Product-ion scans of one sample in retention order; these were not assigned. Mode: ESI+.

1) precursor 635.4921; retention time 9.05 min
(115.112, 10)
(117.092, 9)
(125.098, 9)
(159.140, 8)
(166.823, 4)
(173.154, 9)
(209.144, 4)
(232.200, 4)
(243.177, 4)
(298.738, 5)
(299.244, 4)
(335.215, 4)
(347.680, 5)
(473.373, 4)
(523.383, 4)
(539.927, 4)
(619.405, 4)
(626.974, 36)
(627.304, 5)
(627.474, 18)
(627.967, 9)
(629.450, 4)
(630.453, 4)
(631.934, 5)
(632.549, 6)
(632.597, 6)
(633.673, 4)
(635.489, 100)

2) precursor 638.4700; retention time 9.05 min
(108.085, 10)
(117.089, 12)
(157.128, 10)
(173.153, 18)
(207.107, 9)
(231.200, 11)
(266.249, 10)
(269.719, 10)
(289.912, 11)
(299.246, 11)
(301.730, 11)
(336.767, 10)
(353.225, 11)
(483.352, 10)
(532.726, 12)
(626.978, 32)
(627.478, 23)
(627.985, 22)
(628.480, 11)
(629.452, 11)
(629.961, 10)
(630.458, 10)
(634.906, 13)
(635.272, 10)
(635.490, 100)
(635.992, 99)
(636.488, 24)
(638.467, 50)

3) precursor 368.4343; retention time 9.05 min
(135.123, 35)
(169.880, 45)
(214.977, 33)
(217.023, 32)
(233.911, 37)
(241.951, 33)
(265.251, 35)
(302.992, 40)
(312.277, 35)
(321.158, 32)
(323.139, 35)
(349.298, 50)
(366.144, 100)
(366.394, 32)

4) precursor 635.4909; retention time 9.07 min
(101.097, 2)
(115.112, 4)
(117.091, 4)
(141.089, 2)
(160.148, 2)
(173.153, 10)
(231.196, 4)
(233.175, 4)
(269.713, 3)
(272.183, 2)
(298.738, 3)
(299.249, 2)
(311.221, 2)
(330.243, 2)
(365.796, 2)
(379.249, 2)
(429.269, 2)
(573.077, 2)
(626.978, 16)
(627.475, 8)
(627.977, 2)
(628.468, 2)
(629.444, 3)
(629.978, 5)
(633.490, 2)
(635.490, 100)

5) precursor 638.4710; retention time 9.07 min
(115.112, 16)
(117.091, 10)
(173.154, 14)
(175.132, 13)
(231.195, 14)
(269.709, 7)
(298.743, 12)
(327.758, 12)
(328.262, 8)
(331.729, 6)
(332.218, 7)
(347.290, 7)
(369.257, 9)
(415.342, 7)
(427.304, 6)
(489.319, 6)
(626.363, 6)
(626.983, 22)
(627.480, 17)
(627.983, 10)
(629.447, 10)
(629.948, 11)
(633.349, 7)
(634.947, 8)
(635.485, 100)
(635.990, 65)
(636.492, 53)
(638.467, 82)

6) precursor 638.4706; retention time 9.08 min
(115.112, 12)
(117.091, 7)
(159.140, 7)
(173.152, 9)
(175.132, 5)
(214.157, 5)
(231.193, 8)
(233.176, 5)
(269.719, 6)
(289.240, 8)
(298.741, 5)
(356.795, 4)
(367.258, 5)
(626.972, 8)
(627.475, 14)
(627.978, 9)
(629.453, 6)
(629.959, 7)
(630.456, 5)
(633.498, 4)
(635.488, 100)
(635.989, 83)
(636.492, 26)
(638.467, 76)

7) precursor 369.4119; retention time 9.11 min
(192.946, 70)
(234.047, 89)
(268.264, 70)
(269.266, 67)
(307.168, 74)
(321.163, 67)
(324.326, 70)
(325.329, 74)
(339.175, 96)
(363.791, 100)
(367.143, 63)
(367.196, 74)
(367.228, 89)
(367.326, 78)
(367.376, 74)

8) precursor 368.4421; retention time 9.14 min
(125.133, 21)
(133.098, 27)
(157.125, 27)
(158.968, 23)
(176.151, 21)
(199.156, 20)
(234.218, 22)
(253.181, 21)
(275.905, 27)
(285.948, 35)
(339.154, 22)
(355.320, 20)
(366.139, 100)
(366.291, 20)
(366.378, 22)

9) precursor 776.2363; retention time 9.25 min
(167.055, 20)
(190.998, 14)
(207.032, 12)
(223.063, 43)
(225.045, 27)
(266.999, 16)
(281.049, 46)
(283.029, 13)
(285.006, 36)
(297.085, 45)
(299.063, 45)
(300.061, 23)
(355.071, 55)
(359.030, 15)
(371.102, 100)
(372.103, 68)
(373.097, 32)
(429.086, 34)
(430.085, 12)
(431.080, 15)
(445.119, 76)
(446.122, 25)
(447.112, 21)
(503.110, 19)
(504.109, 23)
(505.094, 12)
(520.136, 22)
(521.132, 13)

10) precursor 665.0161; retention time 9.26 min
(115.114, 35)
(117.090, 9)
(161.083, 9)
(173.152, 29)
(213.203, 9)
(230.228, 9)
(233.174, 24)
(236.163, 10)
(299.241, 9)
(299.878, 12)
(301.215, 10)
(337.267, 10)
(356.781, 9)
(371.243, 10)
(383.162, 10)
(423.841, 10)
(486.357, 10)
(495.269, 17)
(496.266, 11)
(498.356, 10)
(551.335, 9)
(655.994, 23)
(656.493, 11)
(657.481, 11)
(662.159, 9)
(663.218, 10)
(663.457, 15)
(665.013, 100)

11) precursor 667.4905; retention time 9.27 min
(115.112, 15)
(173.154, 10)
(231.195, 7)
(233.173, 13)
(619.392, 4)
(655.991, 10)
(656.493, 15)
(657.002, 6)
(664.511, 100)
(664.862, 4)
(665.010, 81)
(665.509, 36)
(667.492, 82)

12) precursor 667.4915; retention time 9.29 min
(107.968, 4)
(115.112, 5)
(117.091, 8)
(173.153, 12)
(231.193, 6)
(233.175, 7)
(251.192, 4)
(269.719, 5)
(298.743, 7)
(327.760, 6)
(330.242, 4)
(369.261, 4)
(371.254, 4)
(655.994, 11)
(656.497, 8)
(657.504, 4)
(658.472, 5)
(658.986, 7)
(664.512, 92)
(665.014, 70)
(665.511, 53)
(667.491, 100)

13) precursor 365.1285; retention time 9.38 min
(107.967, 5)
(117.089, 5)
(149.024, 9)
(149.048, 4)
(152.100, 4)
(158.968, 7)
(166.977, 5)
(179.095, 4)
(201.052, 4)
(215.021, 5)
(227.173, 4)
(243.106, 6)
(283.128, 3)
(294.941, 5)
(301.229, 5)
(319.275, 3)
(361.858, 4)
(365.134, 100)

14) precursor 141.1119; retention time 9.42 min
(77.903, 6)
(98.070, 12)
(112.087, 52)
(113.091, 5)
(124.086, 6)
(141.113, 100)

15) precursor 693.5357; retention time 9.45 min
(115.114, 7)
(117.095, 11)
(141.112, 6)
(159.135, 6)
(160.145, 6)
(173.153, 10)
(175.139, 6)
(182.191, 6)
(200.120, 6)
(231.198, 10)
(269.248, 9)
(273.131, 6)
(280.245, 6)
(301.139, 6)
(301.709, 7)
(327.765, 8)
(344.901, 7)
(385.270, 7)
(386.399, 7)
(545.507, 6)
(607.460, 6)
(685.017, 14)
(685.534, 14)
(686.054, 7)
(687.483, 9)
(689.927, 8)
(691.509, 17)
(693.532, 100)

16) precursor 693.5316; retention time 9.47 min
(115.113, 4)
(117.091, 4)
(173.154, 7)
(174.162, 3)
(175.133, 4)
(231.199, 2)
(255.161, 3)
(327.765, 3)
(341.274, 2)
(360.862, 2)
(488.669, 2)
(488.757, 2)
(543.388, 3)
(625.483, 3)
(645.374, 3)
(679.447, 3)
(685.013, 5)
(685.524, 5)
(685.983, 4)
(686.023, 2)
(687.494, 3)
(688.283, 2)
(690.471, 3)
(690.962, 3)
(691.501, 3)
(691.585, 2)
(693.531, 100)

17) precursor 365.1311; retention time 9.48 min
(140.987, 6)
(151.096, 5)
(198.862, 6)
(251.044, 5)
(365.136, 100)

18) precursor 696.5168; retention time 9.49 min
(115.113, 7)
(117.092, 4)
(173.153, 18)
(174.156, 5)
(232.202, 4)
(685.014, 6)
(685.526, 9)
(686.020, 9)
(692.518, 6)
(693.530, 100)
(694.034, 61)
(694.537, 40)
(696.513, 75)

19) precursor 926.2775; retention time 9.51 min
(149.048, 15)
(223.060, 20)
(225.043, 27)
(227.024, 13)
(247.942, 14)
(250.915, 16)
(266.996, 16)
(281.054, 20)
(285.012, 20)
(299.066, 38)
(321.930, 17)
(341.936, 20)
(355.072, 34)
(359.016, 19)
(371.099, 58)
(372.095, 14)
(373.098, 27)
(429.092, 26)
(430.088, 21)
(445.119, 20)
(453.942, 17)
(565.964, 14)
(677.981, 18)
(789.989, 22)
(922.012, 100)
(923.013, 86)
(924.023, 27)
(924.263, 14)

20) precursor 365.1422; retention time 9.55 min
(107.964, 92)
(149.030, 75)
(192.943, 83)
(198.982, 87)
(205.126, 83)
(236.943, 83)
(243.104, 100)
(306.180, 87)
(319.284, 92)
(340.903, 79)
(363.244, 67)

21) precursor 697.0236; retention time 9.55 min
(115.112, 16)
(117.096, 8)
(158.967, 8)
(173.153, 14)
(231.204, 16)
(269.718, 9)
(272.193, 8)
(289.243, 8)
(298.736, 8)
(301.215, 9)
(309.270, 8)
(347.286, 10)
(357.276, 8)
(685.011, 12)
(685.525, 13)
(686.024, 14)
(687.494, 11)
(692.263, 8)
(692.441, 8)
(693.326, 8)
(693.532, 60)
(693.826, 8)
(694.035, 100)
(694.446, 9)
(694.539, 58)
(695.045, 29)
(695.496, 14)
(697.015, 27)

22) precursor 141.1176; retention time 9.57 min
(108.090, 17)
(112.086, 100)
(139.047, 17)

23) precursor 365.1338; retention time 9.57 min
(133.089, 5)
(141.110, 6)
(151.094, 10)
(243.091, 5)
(249.082, 5)
(279.065, 6)
(363.257, 6)
(365.135, 100)

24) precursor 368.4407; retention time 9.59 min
(141.115, 25)
(158.957, 29)
(159.122, 31)
(232.041, 31)
(270.179, 26)
(321.169, 25)
(366.140, 100)

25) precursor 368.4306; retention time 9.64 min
(141.116, 49)
(193.122, 49)
(203.183, 44)
(207.207, 47)
(243.934, 49)
(281.134, 53)
(366.139, 100)
(366.365, 47)

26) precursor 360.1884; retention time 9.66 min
(105.033, 21)
(107.966, 6)
(150.010, 6)
(158.965, 5)
(163.075, 100)
(164.078, 18)
(184.882, 6)
(190.900, 9)
(195.122, 5)
(209.914, 6)
(214.971, 5)
(223.849, 6)
(249.078, 6)
(289.211, 5)
(295.196, 5)
(317.240, 7)
(342.184, 6)
(358.089, 4)
(358.223, 5)
(358.302, 6)

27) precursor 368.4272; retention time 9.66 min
(170.198, 6)
(214.994, 7)
(227.126, 4)
(236.936, 6)
(248.241, 6)
(268.266, 6)
(281.864, 6)
(311.146, 6)
(339.169, 5)
(365.127, 6)
(366.139, 9)
(368.426, 100)

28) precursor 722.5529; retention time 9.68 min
(115.114, 12)
(117.089, 21)
(135.999, 12)
(173.154, 26)
(187.149, 11)
(190.905, 15)
(231.194, 10)
(237.065, 11)
(359.281, 12)
(388.289, 12)
(477.751, 12)
(522.041, 10)
(615.775, 10)
(641.288, 10)
(647.774, 10)
(685.433, 21)
(686.437, 11)
(714.048, 17)
(714.525, 10)
(715.035, 12)
(715.529, 12)
(719.499, 14)
(720.526, 12)
(720.582, 16)
(720.626, 13)
(722.551, 100)

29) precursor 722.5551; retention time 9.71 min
(105.072, 3)
(116.078, 4)
(117.089, 6)
(155.111, 3)
(173.154, 11)
(212.164, 3)
(214.150, 3)
(231.198, 6)
(269.725, 3)
(282.248, 3)
(298.739, 4)
(305.238, 6)
(309.228, 3)
(337.260, 4)
(386.309, 3)
(399.173, 5)
(411.323, 3)
(577.492, 5)
(619.480, 3)
(685.435, 7)
(686.444, 7)
(714.051, 8)
(719.501, 4)
(720.222, 3)
(720.306, 3)
(720.632, 4)
(722.551, 100)

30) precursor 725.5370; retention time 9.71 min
(110.108, 7)
(115.108, 10)
(116.117, 7)
(117.092, 7)
(118.096, 11)
(173.153, 21)
(175.129, 8)
(243.174, 7)
(255.934, 7)
(270.718, 7)
(289.225, 7)
(381.284, 7)
(467.740, 7)
(495.289, 6)
(685.433, 38)
(686.434, 28)
(688.437, 8)
(714.520, 10)
(715.038, 8)
(716.487, 6)
(722.321, 12)
(722.379, 8)
(722.554, 91)
(722.946, 7)
(723.052, 100)
(723.557, 59)
(723.994, 7)
(725.528, 81)

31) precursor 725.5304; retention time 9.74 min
(115.113, 23)
(161.017, 7)
(173.154, 26)
(174.153, 6)
(231.199, 10)
(232.195, 8)
(233.176, 6)
(241.200, 7)
(269.721, 6)
(294.176, 6)
(298.736, 7)
(327.754, 7)
(685.435, 32)
(685.505, 11)
(686.436, 12)
(714.542, 11)
(717.019, 6)
(722.338, 11)
(722.549, 80)
(722.748, 8)
(723.053, 84)
(723.144, 7)
(723.292, 8)
(723.558, 66)
(723.668, 6)
(725.531, 100)

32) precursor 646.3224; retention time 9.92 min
(112.970, 13)
(113.959, 11)
(115.965, 67)
(117.959, 25)
(119.957, 20)
(133.975, 23)
(136.924, 10)
(156.987, 11)
(213.933, 16)
(215.926, 32)
(231.944, 9)
(233.950, 12)
(234.946, 17)
(236.948, 100)
(237.947, 14)
(238.941, 34)
(254.958, 57)
(256.955, 32)
(313.121, 10)
(397.242, 11)
(427.280, 13)
(453.280, 12)
(454.286, 11)
(472.305, 11)
(521.238, 10)
(523.235, 42)
(564.272, 20)
(643.914, 10)

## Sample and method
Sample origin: Homo sapiens
Acquired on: maXis
Material: skin swab
Title: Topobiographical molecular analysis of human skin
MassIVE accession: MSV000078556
